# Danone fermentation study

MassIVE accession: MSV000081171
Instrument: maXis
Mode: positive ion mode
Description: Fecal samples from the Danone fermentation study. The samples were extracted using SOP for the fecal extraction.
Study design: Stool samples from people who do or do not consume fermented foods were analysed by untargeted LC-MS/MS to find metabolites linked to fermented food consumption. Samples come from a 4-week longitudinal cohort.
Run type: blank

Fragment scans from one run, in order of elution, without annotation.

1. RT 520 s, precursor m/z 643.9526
(87.0430 0.39)
(99.0775 0.72)
(157.1202 0.55)
(166.1294 0.29)
(206.1334 0.37)
(266.1738 0.25)
(337.1096 0.30)
(340.3104 0.26)
(640.4019 0.47)
(640.9190 1.00)
(641.3694 0.52)
(641.4155 0.65)
(641.9333 0.45)
(643.9461 0.79)

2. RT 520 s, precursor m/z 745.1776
(87.0445 0.15)
(117.0900 0.18)
(175.1324 0.08)
(186.1250 0.08)
(195.1451 0.07)
(233.1762 0.12)
(244.1646 0.08)
(247.8309 0.08)
(337.1066 0.07)
(467.3058 0.12)
(679.4731 0.07)
(743.1840 0.14)
(743.5210 0.13)
(745.1816 1.00)

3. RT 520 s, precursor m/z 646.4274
(133.0855 0.04)
(155.0785 0.04)
(157.1254 0.10)
(233.1826 0.05)
(235.1640 0.06)
(337.1031 0.58)
(380.2573 0.04)
(603.4355 0.04)
(612.4195 0.04)
(624.4567 0.05)
(643.9421 0.23)
(644.3789 0.05)
(644.4523 0.26)
(646.4253 1.00)

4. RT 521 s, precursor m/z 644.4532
(99.0808 0.45)
(101.0992 0.26)
(293.1981 0.38)
(337.1014 1.00)
(504.9623 0.26)
(611.5856 0.31)
(623.4252 0.55)
(638.4713 0.25)
(640.9120 0.69)
(641.4125 0.53)
(641.4871 0.41)
(641.9462 0.54)
(642.4420 0.38)
(644.4569 0.37)

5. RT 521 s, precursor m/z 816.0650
(117.0888 0.11)
(175.1317 0.11)
(215.1418 0.08)
(233.1752 0.07)
(337.1006 0.15)
(363.9139 0.07)
(438.2861 0.06)
(447.2900 0.06)
(737.5008 0.06)
(813.0811 0.22)
(813.5909 0.37)
(814.0862 0.13)
(814.5308 0.09)
(816.0656 1.00)

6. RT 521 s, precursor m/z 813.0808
(87.0435 0.27)
(117.0899 0.53)
(215.1419 0.22)
(233.1755 0.23)
(244.1705 0.40)
(337.1025 0.39)
(439.2952 0.21)
(679.4602 0.19)
(727.4719 0.26)
(727.9752 0.23)
(795.5317 0.23)
(804.5670 0.23)
(810.6110 0.18)
(813.0829 1.00)

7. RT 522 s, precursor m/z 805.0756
(99.0780 0.23)
(101.0949 0.20)
(115.0778 0.23)
(117.0899 1.00)
(166.1359 0.16)
(175.1330 0.54)
(215.1452 0.18)
(233.1513 0.18)
(233.1736 0.37)
(273.1853 0.37)
(291.2145 0.32)
(331.2220 0.24)
(389.2513 0.18)
(407.3069 0.25)

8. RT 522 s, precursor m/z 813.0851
(87.0466 0.15)
(99.0793 0.17)
(117.0897 0.30)
(131.0456 0.12)
(175.1336 0.42)
(215.1445 0.14)
(233.1695 0.26)
(291.2136 0.12)
(313.1936 0.17)
(467.3095 0.16)
(467.8191 0.12)
(525.3481 0.15)
(737.4886 0.13)
(813.0871 1.00)

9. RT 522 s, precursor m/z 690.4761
(81.0299 0.09)
(87.0450 0.08)
(117.0872 0.08)
(157.1233 0.21)
(293.1958 0.06)
(407.3797 0.07)
(408.3444 0.07)
(685.2591 0.07)
(687.1147 0.13)
(687.4544 0.08)
(687.9933 0.13)
(688.4552 0.09)
(688.5004 0.16)
(690.4706 1.00)

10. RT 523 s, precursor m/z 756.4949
(81.0306 0.04)
(87.0446 0.17)
(115.0765 0.03)
(175.1347 0.08)
(200.1155 0.04)
(287.1839 0.04)
(337.1024 0.22)
(445.2330 0.03)
(733.4771 0.03)
(735.5005 0.04)
(754.0182 0.29)
(754.1771 0.04)
(754.5145 0.24)
(756.4890 1.00)

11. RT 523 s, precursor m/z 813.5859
(117.0903 0.29)
(175.1326 0.67)
(233.1764 0.59)
(244.1669 0.25)
(255.1580 0.22)
(337.1038 0.42)
(447.2921 0.26)
(467.3137 0.22)
(505.3389 0.22)
(621.4198 0.22)
(737.4975 0.22)
(804.5865 0.22)
(810.5814 0.27)
(813.5816 1.00)

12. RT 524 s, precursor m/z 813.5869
(81.0301 0.16)
(87.0439 0.17)
(117.0905 0.45)
(175.1295 0.27)
(186.1221 0.27)
(244.1597 0.16)
(273.1781 0.15)
(291.2171 0.17)
(331.2239 0.17)
(337.1082 0.25)
(438.2815 0.15)
(810.6095 0.15)
(811.1150 0.27)
(813.5859 1.00)

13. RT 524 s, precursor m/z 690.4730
(87.0440 0.04)
(99.0781 0.03)
(117.0905 0.04)
(157.1198 0.07)
(177.1192 0.04)
(206.1425 0.04)
(233.1672 0.04)
(264.1778 0.07)
(322.2251 0.03)
(687.9921 0.06)
(688.1945 0.03)
(688.5047 0.08)
(688.8056 0.03)
(690.4726 1.00)

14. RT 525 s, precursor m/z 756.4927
(81.0305 0.02)
(87.0436 0.13)
(200.1235 0.02)
(203.1264 0.02)
(229.1416 0.03)
(258.1680 0.03)
(337.1036 0.07)
(338.1002 0.02)
(733.4793 0.04)
(734.4866 0.02)
(753.9203 0.03)
(754.0169 0.30)
(754.5201 0.28)
(756.4942 1.00)

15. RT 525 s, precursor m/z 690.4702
(81.0333 0.04)
(117.0938 0.04)
(157.1207 0.07)
(206.1386 0.05)
(215.1628 0.04)
(264.1832 0.04)
(293.2018 0.03)
(669.4483 0.03)
(684.6235 0.03)
(686.4330 0.03)
(687.5117 0.04)
(687.9965 0.11)
(688.4929 0.06)
(690.4756 1.00)

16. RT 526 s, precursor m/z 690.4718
(99.0804 0.12)
(100.0870 0.04)
(175.1343 0.06)
(186.1294 0.09)
(235.1552 0.04)
(264.1801 0.04)
(293.2032 0.06)
(380.9672 0.04)
(687.4599 0.07)
(687.5431 0.05)
(687.9940 0.11)
(688.5032 0.05)
(688.5502 0.04)
(690.4736 1.00)

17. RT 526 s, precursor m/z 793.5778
(99.0847 0.14)
(115.0743 0.10)
(117.0912 0.72)
(121.0294 0.12)
(175.1326 1.00)
(204.1557 0.21)
(233.1711 0.33)
(262.2041 0.10)
(291.2139 0.13)
(338.1059 0.10)
(349.2649 0.17)
(747.4887 0.18)
(756.4789 0.11)
(791.4702 0.09)

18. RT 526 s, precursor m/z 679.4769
(99.0816 0.05)
(337.1044 0.41)
(338.1132 0.04)
(365.1357 1.00)
(366.1356 0.19)
(675.9532 0.08)
(676.4543 0.05)
(676.9648 0.04)
(677.4102 0.16)

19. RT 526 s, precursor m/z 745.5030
(81.0304 0.22)
(87.0434 0.94)
(101.0960 0.15)
(117.0901 0.39)
(175.1296 0.12)
(203.1263 0.15)
(215.1451 0.14)
(229.1415 0.22)
(233.1733 0.17)
(467.3127 0.13)
(737.4986 0.16)
(743.1826 0.22)
(743.5161 0.20)
(745.5115 1.00)

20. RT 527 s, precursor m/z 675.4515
(87.0453 0.10)
(99.0813 0.12)
(117.0904 0.05)
(157.1190 0.08)
(175.1366 0.06)
(177.1165 0.09)
(337.1047 0.57)
(365.0822 0.05)
(365.1354 1.00)
(366.1376 0.12)
(493.6551 0.06)
(672.9641 0.10)
(673.4741 0.13)
(675.4505 0.68)

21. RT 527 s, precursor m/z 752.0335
(87.0435 1.00)
(166.1289 0.14)
(175.1318 0.18)
(200.1229 0.26)
(233.1752 0.18)
(261.1705 0.16)
(337.1016 0.61)
(592.3685 0.14)
(704.4708 0.16)
(733.4868 0.17)
(733.9995 0.34)
(749.5076 0.31)
(750.4935 0.15)
(752.0376 0.16)

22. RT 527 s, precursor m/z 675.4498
(87.0428 0.10)
(99.0804 0.12)
(115.0740 0.06)
(157.1216 0.09)
(206.1405 0.15)
(235.1590 0.09)
(264.1784 0.07)
(337.1045 0.79)
(338.1041 0.11)
(365.1353 0.99)
(366.1406 0.16)
(672.9686 0.24)
(673.4736 0.22)
(675.4477 1.00)

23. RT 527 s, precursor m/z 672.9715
(81.0307 0.36)
(99.0807 0.41)
(157.1231 0.23)
(206.1417 0.41)
(262.2092 0.29)
(651.6299 0.42)
(669.4351 1.00)
(669.6111 0.36)
(669.9296 0.53)
(669.9678 0.25)
(670.4435 0.61)
(670.9443 0.58)
(671.4550 0.32)
(672.9661 0.52)

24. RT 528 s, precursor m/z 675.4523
(81.0306 0.07)
(87.0440 0.06)
(157.1241 0.18)
(206.1373 0.07)
(215.1637 0.06)
(337.1046 0.53)
(338.1066 0.05)
(365.1350 0.84)
(366.1394 0.14)
(631.4219 0.04)
(652.4486 0.05)
(672.9717 0.27)
(673.4690 0.15)
(675.4492 1.00)

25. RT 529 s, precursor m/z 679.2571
(337.1040 0.37)
(338.1079 0.07)
(365.1359 1.00)
(366.1379 0.14)
(675.4568 0.13)
(675.9510 0.35)
(676.4572 0.15)
(676.9551 0.05)
(677.4043 0.11)

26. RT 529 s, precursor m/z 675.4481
(87.0457 0.06)
(99.0777 0.06)
(157.1205 0.05)
(235.1679 0.03)
(293.1992 0.04)
(337.1017 0.38)
(338.1076 0.09)
(365.1357 0.74)
(366.1407 0.08)
(631.4180 0.04)
(672.4605 0.06)
(672.9670 0.32)
(673.4741 0.14)
(675.4489 1.00)

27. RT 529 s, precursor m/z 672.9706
(87.0418 0.38)
(99.0781 0.36)
(157.1214 0.51)
(175.1309 0.27)
(206.1397 0.25)
(233.1736 0.33)
(235.1606 0.36)
(631.3992 0.32)
(651.6040 0.28)
(652.4526 0.35)
(669.4392 0.35)
(669.9302 1.00)
(670.4509 0.79)
(670.9393 0.39)

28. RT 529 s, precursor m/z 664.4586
(80.9483 0.45)
(87.0448 0.61)
(99.0796 0.52)
(101.0937 0.41)
(117.0908 0.44)
(175.1349 0.38)
(280.2664 0.34)
(295.1950 0.33)
(311.2841 0.41)
(497.2669 0.39)
(650.6008 0.51)
(661.4576 0.46)
(661.9547 1.00)
(662.4444 0.48)

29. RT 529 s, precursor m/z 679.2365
(99.0801 0.04)
(337.1038 0.58)
(338.1074 0.16)
(339.1218 0.04)
(365.1334 1.00)
(366.1392 0.23)
(675.4485 0.25)
(675.9507 0.38)
(676.4542 0.20)
(676.9550 0.10)
(677.4112 0.22)

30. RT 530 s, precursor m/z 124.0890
(83.0625 0.02)
(84.0414 0.02)
(115.9607 0.02)
(124.0865 1.00)
